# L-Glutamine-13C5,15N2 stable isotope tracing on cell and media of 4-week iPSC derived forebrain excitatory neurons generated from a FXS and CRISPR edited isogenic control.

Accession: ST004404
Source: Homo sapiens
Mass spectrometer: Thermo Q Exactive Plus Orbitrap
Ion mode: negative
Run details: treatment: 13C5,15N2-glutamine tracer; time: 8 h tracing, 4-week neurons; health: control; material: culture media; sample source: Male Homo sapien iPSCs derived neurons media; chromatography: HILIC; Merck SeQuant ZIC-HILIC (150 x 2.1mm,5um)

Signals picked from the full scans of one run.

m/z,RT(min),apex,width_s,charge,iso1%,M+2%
305.153,8.00,1.5e5,17,-,-,-
153.077,8.00,1.5e5,6,-,-,-
136.055,8.00,1.3e5,7,-,-,-
299.070,8.00,1.2e5,10,-,-,-
140.034,8.00,8.7e4,8,-,-,-
333.059,8.00,8.3e4,11,-,-,-
311.109,8.00,8.2e4,6,-,-,-
297.153,8.00,1.3e5,34,1,17,-
283.075,8.00,1.3e5,14,-,-,-
152.084,8.02,3.3e5,10,-,-,-
125.003,8.02,3.0e5,11,-,-,-
347.060,8.02,2.0e5,12,-,-,-
152.053,8.02,1.9e5,10,-,-,-
320.124,8.02,1.4e5,14,-,-,-
135.011,8.02,9.7e4,7,-,-,-
103.998,8.02,9.5e4,8,-,-,-
113.054,8.02,8.2e4,6,-,-,-
529.158,8.03,2.2e5,12,1,26,-
149.055,8.05,7.8e5,4,-,-,-
152.066,8.05,6.7e5,11,-,-,-
152.059,8.05,6.6e5,4,-,-,-
193.035,8.05,6.1e5,11,-,-,-
87.044,8.05,3.9e5,47,-,-,-
377.086,8.05,1.8e5,11,-,-,-
381.085,8.05,1.6e5,7,-,-,-
431.092,8.05,1.6e5,10,-,-,-
176.059,8.05,1.2e5,10,-,-,-
114.032,8.05,9.0e4,6,-,-,-
365.136,8.05,8.7e4,14,-,-,-
466.124,8.05,6.1e5,10,1,18,8
502.197,8.05,8.5e4,14,-,-,-
265.148,8.07,2.0e5,34,-,-,-
450.129,8.07,1.6e5,9,-,-,-
126.055,8.07,1.1e5,27,-,-,-
487.179,8.07,9.3e4,11,1,50,-
379.083,8.07,8.7e4,8,-,-,-
117.074,8.07,8.4e4,6,-,-,-
174.054,8.09,5.7e5,21,-,-,-
191.060,8.09,1.7e5,6,-,-,-
404.105,8.09,1.3e5,10,-,-,-
